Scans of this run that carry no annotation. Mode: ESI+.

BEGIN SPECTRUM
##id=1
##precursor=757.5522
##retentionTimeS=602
mz 175.159 abund 17
mz 236.152 abund 37
mz 302.120 abund 16
mz 431.264 abund 19
mz 432.264 abund 19
mz 433.273 abund 15
mz 475.180 abund 14
mz 479.357 abund 15
mz 480.334 abund 19
mz 480.374 abund 20
mz 498.362 abund 100
mz 498.404 abund 73
mz 499.396 abund 26
mz 515.359 abund 17
mz 515.383 abund 17
mz 516.363 abund 19
mz 534.260 abund 16
mz 645.376 abund 19
mz 645.438 abund 43
mz 645.504 abund 19
mz 669.484 abund 25
mz 671.530 abund 34
END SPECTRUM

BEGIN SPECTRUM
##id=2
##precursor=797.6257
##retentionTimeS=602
mz 125.059 abund 5
mz 137.131 abund 5
mz 195.096 abund 6
mz 198.971 abund 5
mz 221.051 abund 6
mz 223.057 abund 5
mz 233.068 abund 5
mz 242.914 abund 5
mz 247.255 abund 5
mz 303.187 abund 5
mz 337.271 abund 7
mz 347.133 abund 5
mz 371.205 abund 5
mz 515.376 abund 23
mz 516.386 abund 12
mz 603.536 abund 12
mz 626.509 abund 6
mz 685.252 abund 5
mz 709.523 abund 12
mz 795.528 abund 6
mz 795.580 abund 6
mz 797.635 abund 100
END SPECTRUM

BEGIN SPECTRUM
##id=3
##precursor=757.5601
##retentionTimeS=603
mz 133.104 abund 6
mz 184.072 abund 15
mz 192.005 abund 7
mz 236.152 abund 49
mz 431.250 abund 6
mz 432.257 abund 7
mz 475.380 abund 7
mz 478.344 abund 7
mz 480.369 abund 21
mz 498.377 abund 79
mz 499.380 abund 21
mz 500.399 abund 6
mz 515.381 abund 15
mz 516.370 abund 6
mz 645.440 abund 9
mz 646.460 abund 7
mz 669.509 abund 11
mz 671.520 abund 21
mz 672.529 abund 11
mz 689.514 abund 7
mz 736.626 abund 7
mz 757.569 abund 100
END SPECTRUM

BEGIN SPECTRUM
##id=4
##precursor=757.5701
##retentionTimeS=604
mz 149.148 abund 11
mz 156.966 abund 12
mz 184.066 abund 10
mz 236.150 abund 55
mz 286.160 abund 10
mz 437.288 abund 10
mz 480.392 abund 15
mz 496.297 abund 15
mz 498.325 abund 25
mz 498.371 abund 100
mz 498.395 abund 81
mz 499.397 abund 17
mz 505.388 abund 10
mz 640.490 abund 15
mz 645.416 abund 12
mz 669.505 abund 18
mz 669.619 abund 13
mz 671.476 abund 11
mz 671.521 abund 16
mz 672.560 abund 10
mz 719.684 abund 11
mz 755.122 abund 11
END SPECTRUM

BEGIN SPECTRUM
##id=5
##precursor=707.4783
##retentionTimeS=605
mz 236.159 abund 14
mz 428.356 abund 9
mz 446.359 abund 13
mz 470.354 abund 11
mz 472.382 abund 16
mz 474.352 abund 12
mz 474.382 abund 14
mz 549.330 abund 9
mz 605.414 abund 11
mz 606.361 abund 10
mz 639.510 abund 100
mz 639.627 abund 19
mz 640.462 abund 26
mz 640.499 abund 38
mz 640.536 abund 38
mz 640.621 abund 9
mz 641.516 abund 9
mz 641.555 abund 12
mz 661.439 abund 22
mz 662.387 abund 9
mz 662.481 abund 9
mz 705.557 abund 16
END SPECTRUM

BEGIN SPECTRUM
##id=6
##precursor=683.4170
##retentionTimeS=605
mz 109.102 abund 12
mz 135.072 abund 19
mz 179.038 abund 10
mz 205.086 abund 13
mz 211.049 abund 14
mz 239.049 abund 20
mz 311.221 abund 8
mz 323.185 abund 12
mz 328.228 abund 10
mz 338.266 abund 10
mz 350.193 abund 9
mz 458.169 abund 15
mz 495.273 abund 8
mz 563.499 abund 7
mz 613.484 abund 55
mz 614.468 abund 20
mz 614.510 abund 10
mz 615.486 abund 7
mz 640.998 abund 8
mz 681.274 abund 15
mz 681.831 abund 8
mz 683.421 abund 100
END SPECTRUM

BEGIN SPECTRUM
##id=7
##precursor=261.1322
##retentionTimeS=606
mz 117.939 abund 86
mz 153.146 abund 100
mz 183.101 abund 87
mz 184.099 abund 74
mz 211.091 abund 75
mz 215.893 abund 54
mz 220.870 abund 80
mz 230.874 abund 51
mz 246.898 abund 25
END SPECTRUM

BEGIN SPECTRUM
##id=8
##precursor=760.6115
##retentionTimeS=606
mz 144.091 abund 4
mz 184.071 abund 5
mz 189.119 abund 4
mz 236.145 abund 26
mz 263.239 abund 4
mz 337.153 abund 4
mz 480.297 abund 5
mz 480.367 abund 20
mz 496.344 abund 10
mz 497.354 abund 4
mz 498.253 abund 5
mz 498.308 abund 8
mz 498.369 abund 100
mz 498.455 abund 4
mz 499.369 abund 34
mz 500.242 abund 4
mz 500.382 abund 5
mz 670.471 abund 4
mz 684.520 abund 4
mz 757.550 abund 6
mz 758.547 abund 7
mz 758.578 abund 9
END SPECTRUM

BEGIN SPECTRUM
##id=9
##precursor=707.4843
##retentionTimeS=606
mz 117.084 abund 6
mz 144.104 abund 5
mz 236.152 abund 11
mz 325.228 abund 7
mz 353.298 abund 6
mz 447.346 abund 8
mz 454.378 abund 6
mz 470.338 abund 9
mz 472.372 abund 13
mz 474.376 abund 19
mz 475.374 abund 7
mz 493.254 abund 5
mz 498.398 abund 7
mz 596.979 abund 5
mz 605.363 abund 11
mz 606.357 abund 6
mz 639.487 abund 100
mz 640.497 abund 52
mz 641.475 abund 12
mz 661.419 abund 17
mz 662.421 abund 6
mz 705.526 abund 21
END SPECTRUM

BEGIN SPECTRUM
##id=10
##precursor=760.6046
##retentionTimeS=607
mz 99.062 abund 3
mz 121.103 abund 3
mz 144.110 abund 3
mz 151.120 abund 3
mz 184.078 abund 4
mz 200.128 abund 4
mz 236.157 abund 16
mz 237.162 abund 4
mz 434.321 abund 3
mz 437.353 abund 3
mz 480.367 abund 9
mz 498.378 abund 70
mz 499.385 abund 17
mz 500.395 abund 6
mz 621.461 abund 3
mz 639.497 abund 4
mz 671.496 abund 7
mz 672.484 abund 3
mz 672.512 abund 3
mz 757.539 abund 4
mz 758.577 abund 8
mz 760.596 abund 100
END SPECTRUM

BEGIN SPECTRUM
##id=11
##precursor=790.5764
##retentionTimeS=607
mz 139.011 abund 48
mz 164.976 abund 51
mz 171.047 abund 44
mz 184.059 abund 45
mz 227.188 abund 59
mz 264.104 abund 46
mz 363.201 abund 49
mz 367.167 abund 41
mz 385.063 abund 49
mz 436.259 abund 42
mz 548.366 abund 53
mz 548.419 abund 55
mz 549.398 abund 63
mz 577.421 abund 57
mz 616.408 abund 38
mz 678.361 abund 54
mz 678.471 abund 72
mz 679.481 abund 56
mz 786.547 abund 82
mz 787.008 abund 51
mz 787.553 abund 66
mz 787.623 abund 100
END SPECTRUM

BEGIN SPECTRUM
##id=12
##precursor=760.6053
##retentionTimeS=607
mz 120.962 abund 5
mz 144.104 abund 9
mz 162.108 abund 4
mz 162.132 abund 6
mz 184.078 abund 5
mz 218.141 abund 4
mz 236.148 abund 32
mz 237.147 abund 5
mz 478.358 abund 4
mz 480.359 abund 18
mz 481.373 abund 6
mz 481.417 abund 4
mz 496.380 abund 5
mz 498.378 abund 94
mz 498.460 abund 7
mz 499.368 abund 32
mz 499.424 abund 11
mz 500.387 abund 7
mz 671.541 abund 11
mz 672.522 abund 9
mz 758.580 abund 11
mz 760.608 abund 100
END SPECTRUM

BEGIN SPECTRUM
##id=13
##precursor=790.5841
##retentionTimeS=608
mz 107.059 abund 12
mz 109.098 abund 9
mz 141.097 abund 9
mz 184.076 abund 11
mz 263.077 abund 13
mz 293.251 abund 9
mz 368.230 abund 9
mz 577.362 abund 12
mz 599.418 abund 9
mz 677.427 abund 12
mz 678.429 abund 17
mz 679.485 abund 14
mz 701.561 abund 9
mz 703.415 abund 8
mz 772.516 abund 9
mz 772.562 abund 11
mz 786.564 abund 13
mz 786.978 abund 12
mz 787.624 abund 11
mz 787.660 abund 11
mz 788.632 abund 9
mz 790.587 abund 100
END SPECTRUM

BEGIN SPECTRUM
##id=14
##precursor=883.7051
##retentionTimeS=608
mz 158.978 abund 12
mz 165.123 abund 12
mz 180.152 abund 12
mz 222.112 abund 11
mz 239.225 abund 10
mz 334.181 abund 20
mz 347.079 abund 13
mz 371.098 abund 12
mz 564.437 abund 11
mz 604.241 abund 10
mz 627.426 abund 11
mz 627.475 abund 10
mz 711.454 abund 12
mz 711.513 abund 12
mz 715.440 abund 10
mz 717.402 abund 11
mz 781.596 abund 15
mz 880.105 abund 11
mz 880.526 abund 17
mz 881.619 abund 14
mz 882.081 abund 16
mz 883.704 abund 100
END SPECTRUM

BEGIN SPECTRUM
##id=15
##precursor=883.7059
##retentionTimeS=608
mz 133.099 abund 30
mz 149.126 abund 30
mz 218.987 abund 37
mz 225.916 abund 34
mz 289.216 abund 35
mz 333.188 abund 78
mz 333.212 abund 56
mz 333.233 abund 50
mz 445.391 abund 36
mz 547.465 abund 26
mz 575.550 abund 32
mz 604.509 abund 32
mz 607.558 abund 34
mz 625.325 abund 27
mz 627.397 abund 34
mz 627.480 abund 100
mz 628.479 abund 44
mz 629.472 abund 53
mz 682.359 abund 26
mz 711.333 abund 32
mz 744.049 abund 34
mz 778.618 abund 31
END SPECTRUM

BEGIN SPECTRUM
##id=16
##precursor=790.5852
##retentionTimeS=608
mz 192.847 abund 56
mz 194.997 abund 60
mz 286.923 abund 49
mz 352.237 abund 54
mz 377.330 abund 66
mz 412.068 abund 49
mz 501.322 abund 47
mz 512.337 abund 57
mz 548.393 abund 63
mz 566.363 abund 72
mz 615.463 abund 49
mz 639.464 abund 56
mz 658.671 abund 47
mz 678.439 abund 75
mz 681.881 abund 53
mz 705.386 abund 63
mz 733.409 abund 51
mz 735.479 abund 52
mz 754.807 abund 48
mz 787.596 abund 73
mz 788.500 abund 100
mz 788.625 abund 56
END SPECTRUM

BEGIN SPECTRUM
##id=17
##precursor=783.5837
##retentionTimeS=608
mz 173.153 abund 32
mz 184.079 abund 100
mz 187.036 abund 33
mz 195.001 abund 48
mz 211.072 abund 41
mz 273.000 abund 33
mz 317.216 abund 34
mz 416.221 abund 36
mz 455.865 abund 36
mz 527.334 abund 36
mz 549.439 abund 34
mz 562.345 abund 47
mz 590.616 abund 38
mz 611.532 abund 36
mz 613.503 abund 32
mz 639.495 abund 55
mz 695.515 abund 43
mz 695.549 abund 41
mz 696.466 abund 39
mz 697.542 abund 38
mz 781.549 abund 37
mz 781.604 abund 35
END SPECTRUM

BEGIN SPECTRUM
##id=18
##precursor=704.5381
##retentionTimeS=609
mz 109.107 abund 10
mz 258.139 abund 10
mz 258.168 abund 11
mz 286.150 abund 39
mz 302.990 abund 11
mz 304.147 abund 33
mz 305.162 abund 10
mz 322.166 abund 27
mz 350.129 abund 9
mz 350.164 abund 23
mz 359.247 abund 9
mz 434.257 abund 15
mz 434.298 abund 46
mz 435.299 abund 15
mz 446.355 abund 16
mz 462.294 abund 36
mz 639.285 abund 12
mz 639.338 abund 10
mz 639.518 abund 100
mz 639.607 abund 14
mz 640.532 abund 23
mz 645.522 abund 11
END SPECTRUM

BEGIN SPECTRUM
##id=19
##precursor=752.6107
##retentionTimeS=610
mz 131.085 abund 22
mz 162.109 abund 16
mz 184.068 abund 45
mz 251.184 abund 14
mz 252.184 abund 17
mz 265.262 abund 16
mz 314.196 abund 16
mz 377.307 abund 21
mz 454.366 abund 15
mz 474.385 abund 52
mz 474.428 abund 15
mz 475.371 abund 22
mz 507.294 abund 15
mz 512.276 abund 18
mz 615.491 abund 18
mz 658.374 abund 15
mz 696.558 abund 23
mz 733.554 abund 15
mz 734.554 abund 100
mz 735.283 abund 14
mz 735.599 abund 39
mz 750.562 abund 52
END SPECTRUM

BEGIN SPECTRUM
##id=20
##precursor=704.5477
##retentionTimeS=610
mz 190.121 abund 34
mz 199.112 abund 17
mz 226.138 abund 18
mz 245.129 abund 39
mz 286.120 abund 41
mz 286.137 abund 39
mz 287.127 abund 30
mz 304.138 abund 36
mz 304.165 abund 23
mz 322.148 abund 66
mz 323.199 abund 16
mz 332.130 abund 17
mz 350.144 abund 16
mz 350.172 abund 35
mz 434.288 abund 43
mz 435.291 abund 50
mz 462.295 abund 49
mz 474.367 abund 18
mz 480.297 abund 20
mz 592.442 abund 18
mz 639.494 abund 100
mz 640.497 abund 35
END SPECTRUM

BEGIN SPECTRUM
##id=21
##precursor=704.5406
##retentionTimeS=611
mz 190.121 abund 75
mz 245.109 abund 35
mz 245.136 abund 29
mz 276.177 abund 28
mz 286.145 abund 46
mz 287.144 abund 27
mz 304.152 abund 100
mz 305.147 abund 20
mz 322.127 abund 18
mz 322.169 abund 57
mz 323.167 abund 22
mz 350.164 abund 86
mz 351.155 abund 24
mz 434.299 abund 94
mz 435.269 abund 19
mz 462.282 abund 65
mz 463.277 abund 24
mz 546.413 abund 21
mz 591.400 abund 17
mz 639.512 abund 68
mz 640.523 abund 22
mz 704.551 abund 86
END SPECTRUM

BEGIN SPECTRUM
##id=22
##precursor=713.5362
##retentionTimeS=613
mz 145.065 abund 5
mz 151.155 abund 6
mz 183.009 abund 6
mz 236.137 abund 15
mz 236.269 abund 5
mz 289.206 abund 6
mz 433.304 abund 100
mz 434.307 abund 31
mz 435.306 abund 11
mz 472.381 abund 5
mz 474.332 abund 8
mz 500.426 abund 6
mz 519.338 abund 6
mz 533.236 abund 5
mz 547.442 abund 6
mz 573.469 abund 7
mz 709.551 abund 7
mz 710.528 abund 6
mz 710.578 abund 9
mz 711.505 abund 8
mz 711.582 abund 7
mz 713.545 abund 46
END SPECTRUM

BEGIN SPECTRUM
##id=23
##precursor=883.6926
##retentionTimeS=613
mz 166.135 abund 100
mz 203.075 abund 42
mz 217.194 abund 43
mz 333.120 abund 40
mz 335.233 abund 45
mz 364.234 abund 43
mz 425.067 abund 32
mz 434.311 abund 43
mz 461.207 abund 35
mz 478.211 abund 44
mz 535.439 abund 40
mz 552.587 abund 33
mz 573.487 abund 31
mz 587.561 abund 40
mz 627.464 abund 50
mz 628.444 abund 63
mz 629.414 abund 33
mz 713.559 abund 76
mz 714.551 abund 31
mz 724.300 abund 43
mz 880.319 abund 37
mz 881.740 abund 43
END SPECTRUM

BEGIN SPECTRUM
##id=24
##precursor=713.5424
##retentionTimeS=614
mz 124.933 abund 5
mz 199.137 abund 5
mz 236.139 abund 5
mz 303.223 abund 4
mz 306.327 abund 4
mz 317.242 abund 4
mz 336.232 abund 5
mz 433.180 abund 6
mz 433.312 abund 100
mz 434.302 abund 20
mz 435.273 abund 8
mz 435.315 abund 5
mz 437.211 abund 4
mz 455.053 abund 4
mz 475.376 abund 9
mz 500.284 abund 5
mz 645.600 abund 5
mz 695.470 abund 5
mz 695.501 abund 8
mz 710.607 abund 5
mz 711.573 abund 13
mz 713.547 abund 35
END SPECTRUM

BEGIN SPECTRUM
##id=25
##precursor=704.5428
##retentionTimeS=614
mz 176.110 abund 15
mz 190.125 abund 55
mz 245.122 abund 25
mz 258.149 abund 11
mz 276.154 abund 12
mz 286.147 abund 74
mz 287.144 abund 13
mz 304.156 abund 53
mz 305.158 abund 12
mz 322.166 abund 100
mz 323.165 abund 12
mz 332.144 abund 9
mz 350.158 abund 56
mz 351.154 abund 10
mz 434.291 abund 43
mz 435.299 abund 10
mz 462.292 abund 44
mz 463.281 abund 16
mz 546.405 abund 12
mz 574.412 abund 9
mz 592.413 abund 14
mz 639.501 abund 8
END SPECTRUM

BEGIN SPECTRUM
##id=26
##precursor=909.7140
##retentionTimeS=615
mz 167.145 abund 17
mz 184.960 abund 13
mz 194.057 abund 11
mz 198.116 abund 16
mz 230.137 abund 11
mz 321.187 abund 12
mz 333.215 abund 17
mz 335.201 abund 10
mz 339.125 abund 14
mz 412.436 abund 11
mz 521.329 abund 11
mz 559.410 abund 13
mz 579.514 abund 12
mz 596.523 abund 12
mz 631.259 abund 12
mz 653.483 abund 18
mz 655.472 abund 13
mz 656.512 abund 11
mz 806.559 abund 11
mz 906.665 abund 26
mz 907.738 abund 15
mz 909.710 abund 100
END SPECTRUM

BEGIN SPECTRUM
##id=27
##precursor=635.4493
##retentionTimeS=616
mz 229.125 abund 10
mz 243.135 abund 31
mz 261.221 abund 6
mz 357.282 abund 9
mz 371.053 abund 9
mz 393.030 abund 7
mz 440.864 abund 9
mz 469.199 abund 7
mz 573.332 abund 12
mz 573.473 abund 8
mz 580.199 abund 9
mz 580.370 abund 10
mz 593.982 abund 7
mz 620.401 abund 12
mz 620.571 abund 7
mz 622.469 abund 11
mz 633.132 abund 8
mz 633.379 abund 6
mz 633.503 abund 6
mz 633.553 abund 7
mz 633.600 abund 6
mz 635.440 abund 100
END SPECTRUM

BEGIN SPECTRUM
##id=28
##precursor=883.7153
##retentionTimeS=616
mz 141.095 abund 65
mz 228.899 abund 65
mz 247.095 abund 66
mz 291.269 abund 95
mz 333.200 abund 79
mz 548.402 abund 65
mz 627.465 abund 60
mz 628.359 abund 75
mz 628.453 abund 69
mz 629.475 abund 88
mz 630.511 abund 69
mz 713.559 abund 83
mz 714.510 abund 62
mz 714.569 abund 65
mz 819.215 abund 79
mz 844.522 abund 57
mz 851.643 abund 67
mz 861.273 abund 65
mz 880.431 abund 64
mz 880.531 abund 60
mz 880.722 abund 56
mz 880.907 abund 100
END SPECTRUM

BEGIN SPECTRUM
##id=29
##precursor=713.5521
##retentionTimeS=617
mz 236.135 abund 11
mz 293.217 abund 15
mz 335.134 abund 13
mz 338.278 abund 10
mz 369.234 abund 10
mz 371.030 abund 12
mz 433.297 abund 100
mz 434.330 abund 38
mz 436.303 abund 15
mz 456.407 abund 14
mz 472.358 abund 28
mz 474.369 abund 59
mz 475.374 abund 18
mz 605.416 abund 12
mz 632.398 abund 13
mz 710.580 abund 28
mz 710.716 abund 15
mz 711.039 abund 11
mz 711.516 abund 14
mz 711.577 abund 22
mz 711.700 abund 11
mz 713.545 abund 27
END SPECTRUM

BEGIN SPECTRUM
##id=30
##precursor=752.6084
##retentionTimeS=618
mz 147.103 abund 11
mz 149.119 abund 13
mz 184.069 abund 23
mz 191.108 abund 11
mz 201.033 abund 13
mz 394.292 abund 11
mz 474.366 abund 21
mz 474.400 abund 22
mz 475.392 abund 13
mz 496.362 abund 19
mz 496.395 abund 11
mz 669.482 abund 30
mz 685.402 abund 11
mz 717.117 abund 13
mz 734.585 abund 100
mz 735.549 abund 17
mz 735.594 abund 18
mz 736.563 abund 13
mz 736.590 abund 14
mz 748.759 abund 11
mz 750.553 abund 12
mz 750.606 abund 27
END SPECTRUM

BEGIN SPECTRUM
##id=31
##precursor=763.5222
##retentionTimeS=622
mz 100.084 abund 4
mz 101.073 abund 100
mz 102.130 abund 6
mz 115.971 abund 5
mz 117.074 abund 5
mz 236.152 abund 19
mz 237.157 abund 4
mz 338.263 abund 4
mz 393.318 abund 4
mz 480.370 abund 8
mz 480.406 abund 3
mz 481.355 abund 6
mz 481.390 abund 8
mz 482.366 abund 4
mz 498.389 abund 27
mz 499.387 abund 25
mz 541.298 abund 4
mz 622.487 abund 4
mz 686.573 abund 4
mz 760.617 abund 49
mz 761.531 abund 4
mz 761.614 abund 41
END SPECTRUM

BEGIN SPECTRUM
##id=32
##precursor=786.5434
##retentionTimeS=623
mz 122.068 abund 5
mz 123.088 abund 11
mz 124.086 abund 100
mz 125.083 abund 28
mz 125.103 abund 7
mz 184.069 abund 6
mz 195.009 abund 6
mz 489.334 abund 5
mz 495.265 abund 17
mz 496.257 abund 8
mz 551.288 abund 8
mz 551.345 abund 8
mz 552.340 abund 5
mz 607.392 abund 22
mz 608.379 abund 8
mz 613.480 abund 10
mz 640.914 abund 10
mz 663.460 abund 15
mz 696.507 abund 11
mz 697.553 abund 8
mz 703.502 abund 6
mz 784.495 abund 6
END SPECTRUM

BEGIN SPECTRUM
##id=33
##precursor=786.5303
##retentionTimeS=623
mz 122.076 abund 11
mz 123.092 abund 28
mz 124.087 abund 100
mz 124.133 abund 11
mz 125.087 abund 26
mz 127.106 abund 11
mz 137.135 abund 9
mz 184.072 abund 18
mz 185.076 abund 12
mz 195.008 abund 15
mz 211.095 abund 9
mz 495.277 abund 20
mz 496.272 abund 11
mz 529.354 abund 14
mz 551.318 abund 22
mz 552.331 abund 14
mz 591.614 abund 10
mz 607.396 abund 43
mz 663.462 abund 18
mz 695.529 abund 16
mz 696.541 abund 14
mz 697.564 abund 14
END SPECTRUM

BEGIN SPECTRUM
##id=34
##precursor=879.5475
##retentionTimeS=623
mz 122.094 abund 4
mz 216.805 abund 3
mz 217.106 abund 100
mz 218.110 abund 12
mz 220.087 abund 4
mz 315.082 abund 4
mz 558.422 abund 3
mz 656.478 abund 4
mz 875.474 abund 3
mz 877.747 abund 3
END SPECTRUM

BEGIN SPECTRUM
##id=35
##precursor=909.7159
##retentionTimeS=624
mz 173.136 abund 13
mz 191.128 abund 20
mz 197.923 abund 16
mz 243.101 abund 15
mz 245.103 abund 15
mz 339.109 abund 17
mz 383.343 abund 17
mz 395.177 abund 14
mz 403.347 abund 14
mz 574.502 abund 13
mz 605.484 abund 16
mz 630.466 abund 19
mz 653.483 abund 38
mz 733.519 abund 14
mz 905.654 abund 23
mz 906.609 abund 20
mz 907.577 abund 13
mz 907.639 abund 16
mz 907.719 abund 21
mz 908.062 abund 17
mz 908.117 abund 17
mz 909.711 abund 100
END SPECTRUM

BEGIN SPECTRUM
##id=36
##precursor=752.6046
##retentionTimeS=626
mz 236.149 abund 14
mz 365.015 abund 18
mz 474.336 abund 29
mz 474.375 abund 39
mz 475.402 abund 24
mz 493.372 abund 14
mz 496.386 abund 20
mz 497.376 abund 21
mz 563.383 abund 18
mz 629.407 abund 19
mz 639.476 abund 14
mz 685.468 abund 19
mz 734.520 abund 15
mz 734.597 abund 100
mz 735.566 abund 26
mz 735.633 abund 27
mz 736.310 abund 15
mz 736.591 abund 14
mz 749.506 abund 23
mz 749.574 abund 20
mz 750.572 abund 39
mz 750.665 abund 23
END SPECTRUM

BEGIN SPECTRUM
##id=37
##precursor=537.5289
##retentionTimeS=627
mz 281.284 abund 12
mz 281.306 abund 15
mz 282.190 abund 8
mz 282.281 abund 100
mz 283.286 abund 11
mz 299.311 abund 9
mz 300.292 abund 7
END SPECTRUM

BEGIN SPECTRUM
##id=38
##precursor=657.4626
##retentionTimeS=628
mz 154.088 abund 7
mz 181.052 abund 5
mz 233.189 abund 5
mz 241.055 abund 8
mz 300.318 abund 5
mz 301.223 abund 5
mz 306.313 abund 8
mz 371.742 abund 12
mz 372.949 abund 7
mz 407.318 abund 6
mz 440.123 abund 7
mz 497.364 abund 5
mz 559.206 abund 6
mz 589.507 abund 100
mz 590.369 abund 6
mz 590.490 abund 37
mz 591.490 abund 18
mz 595.981 abund 7
mz 603.399 abund 8
mz 604.338 abund 8
mz 654.620 abund 5
mz 655.540 abund 6
END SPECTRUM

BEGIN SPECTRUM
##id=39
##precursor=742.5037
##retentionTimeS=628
mz 142.951 abund 11
mz 185.114 abund 12
mz 236.167 abund 9
mz 257.089 abund 8
mz 313.272 abund 9
mz 475.372 abund 11
mz 477.381 abund 12
mz 501.412 abund 7
mz 554.289 abund 7
mz 599.526 abund 11
mz 615.572 abund 9
mz 655.596 abund 8
mz 687.120 abund 10
mz 738.554 abund 7
mz 738.596 abund 16
mz 738.656 abund 10
mz 739.369 abund 8
mz 739.427 abund 8
mz 739.582 abund 9
mz 739.627 abund 14
mz 740.043 abund 8
mz 742.500 abund 100
END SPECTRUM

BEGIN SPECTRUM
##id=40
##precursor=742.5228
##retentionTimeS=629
mz 137.122 abund 16
mz 161.027 abund 14
mz 177.162 abund 14
mz 209.000 abund 17
mz 306.278 abund 15
mz 461.264 abund 18
mz 474.396 abund 24
mz 475.385 abund 14
mz 476.412 abund 14
mz 477.365 abund 18
mz 500.381 abund 24
mz 560.583 abund 17
mz 577.524 abund 14
mz 599.483 abund 16
mz 600.493 abund 19
mz 656.506 abund 14
mz 683.432 abund 14
mz 738.720 abund 16
mz 739.552 abund 16
mz 739.737 abund 28
mz 739.852 abund 17
mz 742.513 abund 100
END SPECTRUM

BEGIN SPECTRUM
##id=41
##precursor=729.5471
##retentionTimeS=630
mz 118.970 abund 9
mz 123.117 abund 8
mz 182.021 abund 13
mz 209.078 abund 9
mz 211.024 abund 8
mz 279.110 abund 7
mz 338.154 abund 8
mz 433.310 abund 25
mz 434.319 abund 11
mz 449.337 abund 9
mz 533.430 abund 9
mz 615.493 abund 12
mz 643.501 abund 11
mz 685.320 abund 9
mz 685.421 abund 100
mz 686.443 abund 77
mz 687.437 abund 32
mz 688.799 abund 9
mz 698.902 abund 12
mz 726.482 abund 8
mz 727.478 abund 12
mz 729.548 abund 37
END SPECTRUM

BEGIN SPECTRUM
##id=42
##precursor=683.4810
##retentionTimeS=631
mz 115.088 abund 3
mz 264.197 abund 3
mz 280.968 abund 4
mz 325.210 abund 4
mz 326.214 abund 3
mz 333.160 abund 4
mz 423.255 abund 3
mz 578.005 abund 3
mz 607.419 abund 6
mz 615.372 abund 6
mz 615.500 abund 100
mz 615.696 abund 4
mz 616.343 abund 4
mz 616.497 abund 59
mz 616.626 abund 5
mz 617.501 abund 13
mz 661.002 abund 3
mz 681.306 abund 4
mz 681.597 abund 3
END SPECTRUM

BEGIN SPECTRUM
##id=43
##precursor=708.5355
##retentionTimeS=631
mz 144.106 abund 44
mz 166.094 abund 28
mz 236.136 abund 50
mz 250.195 abund 22
mz 399.378 abund 24
mz 435.230 abund 23
mz 439.199 abund 29
mz 446.367 abund 24
mz 452.347 abund 36
mz 453.204 abund 24
mz 470.347 abund 47
mz 472.354 abund 30
mz 474.379 abund 46
mz 495.268 abund 88
mz 498.390 abund 35
mz 551.339 abund 94
mz 552.330 abund 23
mz 595.494 abund 30
mz 607.402 abund 100
mz 608.419 abund 24
mz 663.437 abund 27
mz 663.474 abund 36
END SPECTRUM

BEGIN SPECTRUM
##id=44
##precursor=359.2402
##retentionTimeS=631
mz 115.944 abund 51
mz 117.965 abund 100
mz 145.022 abund 61
mz 159.010 abund 80
mz 275.946 abund 72
mz 312.360 abund 59
mz 357.101 abund 72
END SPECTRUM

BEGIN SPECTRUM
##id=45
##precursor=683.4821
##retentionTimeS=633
mz 615.497 abund 100
mz 616.503 abund 22
mz 617.507 abund 4
END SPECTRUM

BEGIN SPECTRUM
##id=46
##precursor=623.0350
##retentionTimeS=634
mz 128.003 abund 10
mz 168.002 abund 11
mz 269.941 abund 10
mz 327.963 abund 10
mz 331.946 abund 30
mz 352.934 abund 17
mz 393.976 abund 37
mz 395.997 abund 11
mz 413.982 abund 15
mz 415.985 abund 14
mz 434.930 abund 11
mz 455.991 abund 50
mz 475.996 abund 39
mz 477.991 abund 45
mz 479.063 abund 12
mz 522.266 abund 11
mz 539.998 abund 61
mz 540.022 abund 72
mz 541.017 abund 15
mz 558.013 abund 22
mz 620.378 abund 11
mz 623.033 abund 100
END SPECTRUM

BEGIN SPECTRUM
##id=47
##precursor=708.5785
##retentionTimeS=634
mz 162.118 abund 6
mz 446.358 abund 15
mz 470.383 abund 5
mz 472.348 abund 9
mz 472.393 abund 6
mz 473.386 abund 8
mz 474.403 abund 28
mz 475.394 abund 8
mz 495.274 abund 12
mz 498.388 abund 5
mz 551.318 abund 14
mz 607.390 abund 8
mz 607.426 abund 7
mz 608.394 abund 12
mz 641.512 abund 100
mz 642.439 abund 6
mz 642.521 abund 63
mz 643.527 abund 20
mz 663.472 abund 9
mz 664.463 abund 9
mz 705.503 abund 6
mz 708.581 abund 26
END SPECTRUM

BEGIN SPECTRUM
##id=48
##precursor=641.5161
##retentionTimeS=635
mz 376.323 abund 7
mz 379.860 abund 4
mz 388.028 abund 16
mz 401.780 abund 5
mz 506.983 abund 10
mz 535.293 abund 10
mz 613.119 abund 8
mz 622.054 abund 6
mz 627.636 abund 8
mz 639.434 abund 5
mz 641.516 abund 100
END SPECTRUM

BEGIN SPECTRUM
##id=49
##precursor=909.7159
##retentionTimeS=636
mz 191.068 abund 13
mz 247.098 abund 15
mz 275.200 abund 12
mz 294.949 abund 10
mz 308.133 abund 15
mz 333.192 abund 31
mz 369.309 abund 12
mz 415.266 abund 11
mz 533.265 abund 10
mz 576.480 abund 11
mz 611.324 abund 9
mz 614.383 abund 11
mz 627.470 abund 23
mz 697.477 abund 9
mz 733.537 abund 15
mz 739.606 abund 15
mz 779.592 abund 10
mz 848.682 abund 9
mz 852.937 abund 12
mz 872.657 abund 10
mz 906.696 abund 11
mz 909.707 abund 100
END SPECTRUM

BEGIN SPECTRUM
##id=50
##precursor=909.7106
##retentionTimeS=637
mz 226.954 abund 16
mz 257.080 abund 11
mz 281.132 abund 9
mz 285.275 abund 13
mz 291.116 abund 9
mz 313.267 abund 8
mz 325.097 abund 11
mz 333.195 abund 19
mz 404.247 abund 9
mz 561.375 abund 8
mz 627.465 abund 10
mz 627.529 abund 9
mz 630.491 abund 10
mz 631.480 abund 8
mz 634.445 abund 8
mz 653.483 abund 11
mz 655.467 abund 13
mz 825.975 abund 8
mz 847.654 abund 8
mz 848.046 abund 9
mz 907.632 abund 8
mz 909.719 abund 100
END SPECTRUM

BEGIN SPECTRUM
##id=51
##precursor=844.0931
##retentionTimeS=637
mz 117.961 abund 17
mz 121.106 abund 16
mz 152.149 abund 15
mz 223.039 abund 13
mz 226.949 abund 12
mz 246.155 abund 12
mz 259.198 abund 19
mz 313.085 abund 18
mz 536.874 abund 15
mz 564.475 abund 12
mz 583.389 abund 12
mz 589.496 abund 16
mz 615.506 abund 16
mz 624.437 abund 14
mz 675.364 abund 13
mz 708.545 abund 14
mz 781.568 abund 18
mz 783.532 abund 15
mz 783.648 abund 18
mz 825.667 abund 12
mz 841.626 abund 46
mz 844.104 abund 100
END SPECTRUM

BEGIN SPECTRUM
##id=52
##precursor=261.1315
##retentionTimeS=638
mz 166.096 abund 10
mz 177.009 abund 8
mz 202.869 abund 6
mz 215.161 abund 11
mz 221.143 abund 4
mz 247.163 abund 9
mz 261.130 abund 100
END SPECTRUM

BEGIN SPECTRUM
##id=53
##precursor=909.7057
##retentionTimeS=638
mz 186.065 abund 8
mz 232.197 abund 12
mz 294.191 abund 9
mz 305.101 abund 6
mz 333.204 abund 28
mz 335.197 abund 8
mz 373.220 abund 8
mz 431.217 abund 10
mz 507.368 abund 7
mz 553.219 abund 7
mz 577.527 abund 14
mz 625.472 abund 7
mz 627.447 abund 10
mz 630.471 abund 8
mz 632.511 abund 6
mz 653.485 abund 24
mz 655.348 abund 7
mz 687.499 abund 8
mz 742.521 abund 6
mz 779.437 abund 8
mz 907.571 abund 7
mz 909.714 abund 100
END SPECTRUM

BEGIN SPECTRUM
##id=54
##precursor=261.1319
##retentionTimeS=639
mz 97.099 abund 15
mz 176.155 abund 15
mz 178.153 abund 4
mz 203.083 abund 13
mz 213.913 abund 13
mz 229.176 abund 10
mz 259.197 abund 9
mz 261.131 abund 100
END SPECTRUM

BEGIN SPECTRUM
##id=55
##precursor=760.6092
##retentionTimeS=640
mz 144.100 abund 9
mz 162.113 abund 8
mz 215.109 abund 4
mz 236.142 abund 15
mz 237.155 abund 4
mz 261.225 abund 4
mz 379.270 abund 4
mz 480.351 abund 9
mz 480.386 abund 13
mz 481.362 abund 5
mz 498.377 abund 74
mz 499.391 abund 21
mz 500.393 abund 8
mz 650.469 abund 5
mz 651.467 abund 4
mz 671.522 abund 9
mz 671.580 abund 4
mz 672.509 abund 5
mz 672.555 abund 4
mz 673.516 abund 4
mz 758.617 abund 8
mz 760.603 abund 100
END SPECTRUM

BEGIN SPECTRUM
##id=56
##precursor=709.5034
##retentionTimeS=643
mz 120.967 abund 11
mz 134.984 abund 11
mz 236.159 abund 18
mz 236.185 abund 12
mz 337.271 abund 14
mz 339.285 abund 12
mz 446.351 abund 16
mz 447.381 abund 14
mz 456.358 abund 17
mz 470.347 abund 16
mz 472.328 abund 10
mz 474.358 abund 34
mz 474.404 abund 26
mz 475.343 abund 13
mz 551.323 abund 11
mz 641.417 abund 12
mz 641.505 abund 100
mz 642.477 abund 42
mz 642.521 abund 35
mz 643.503 abund 13
mz 696.481 abund 12
mz 705.844 abund 11
END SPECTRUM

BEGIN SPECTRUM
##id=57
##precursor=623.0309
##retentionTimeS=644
mz 268.996 abund 7
mz 287.951 abund 7
mz 311.945 abund 9
mz 331.961 abund 13
mz 332.021 abund 7
mz 349.965 abund 9
mz 391.969 abund 7
mz 393.976 abund 21
mz 415.971 abund 10
mz 416.946 abund 10
mz 455.986 abund 19
mz 457.923 abund 8
mz 473.356 abund 7
mz 473.993 abund 7
mz 475.972 abund 7
mz 477.950 abund 7
mz 478.011 abund 18
mz 539.271 abund 7
mz 540.003 abund 39
mz 558.024 abund 13
mz 621.420 abund 12
mz 623.036 abund 100
END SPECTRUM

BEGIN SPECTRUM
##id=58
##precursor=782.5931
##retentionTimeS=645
mz 123.117 abund 14
mz 167.984 abund 23
mz 184.068 abund 36
mz 189.992 abund 15
mz 197.086 abund 16
mz 209.077 abund 19
mz 283.049 abund 13
mz 444.284 abund 16
mz 477.353 abund 13
mz 499.351 abund 20
mz 500.336 abund 13
mz 569.343 abund 21
mz 692.486 abund 14
mz 695.519 abund 100
mz 696.534 abund 33
mz 708.535 abund 48
mz 732.572 abund 15
mz 739.426 abund 23
mz 751.599 abund 14
mz 779.184 abund 17
mz 779.568 abund 44
mz 780.609 abund 19
END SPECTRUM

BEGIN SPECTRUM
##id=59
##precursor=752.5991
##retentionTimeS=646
mz 133.986 abund 13
mz 184.076 abund 36
mz 236.140 abund 12
mz 261.233 abund 16
mz 285.134 abund 15
mz 364.059 abund 12
mz 412.378 abund 11
mz 456.401 abund 12
mz 474.374 abund 100
mz 475.378 abund 20
mz 496.373 abund 21
mz 498.364 abund 11
mz 550.471 abund 14
mz 669.501 abund 12
mz 687.311 abund 11
mz 734.598 abund 90
mz 735.586 abund 48
mz 736.580 abund 22
mz 736.623 abund 11
mz 749.432 abund 11
mz 750.575 abund 23
mz 752.598 abund 19
END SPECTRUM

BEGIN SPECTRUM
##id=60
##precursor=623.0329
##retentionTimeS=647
mz 125.989 abund 14
mz 164.951 abund 13
mz 166.003 abund 12
mz 186.957 abund 17
mz 229.923 abund 16
mz 269.947 abund 20
mz 287.916 abund 14
mz 292.923 abund 11
mz 311.941 abund 13
mz 393.973 abund 19
mz 401.209 abund 12
mz 413.975 abund 28
mz 455.988 abund 19
mz 456.001 abund 25
mz 458.003 abund 15
mz 476.005 abund 29
mz 478.005 abund 12
mz 540.003 abund 75
mz 557.993 abund 19
mz 620.391 abund 14
mz 621.437 abund 20
mz 623.032 abund 100
END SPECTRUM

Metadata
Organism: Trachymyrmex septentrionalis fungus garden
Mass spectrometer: maXis
This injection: method: C18 UHPLC, maXis Q-TOF ESI; extract: DCM:MeOH 2:1; material: fungus garden
Dataset: 20180213 NSF FGA metadata MassIVE
Keywords: Fungus-growing Ants, Trachymyrmex septentrionalis
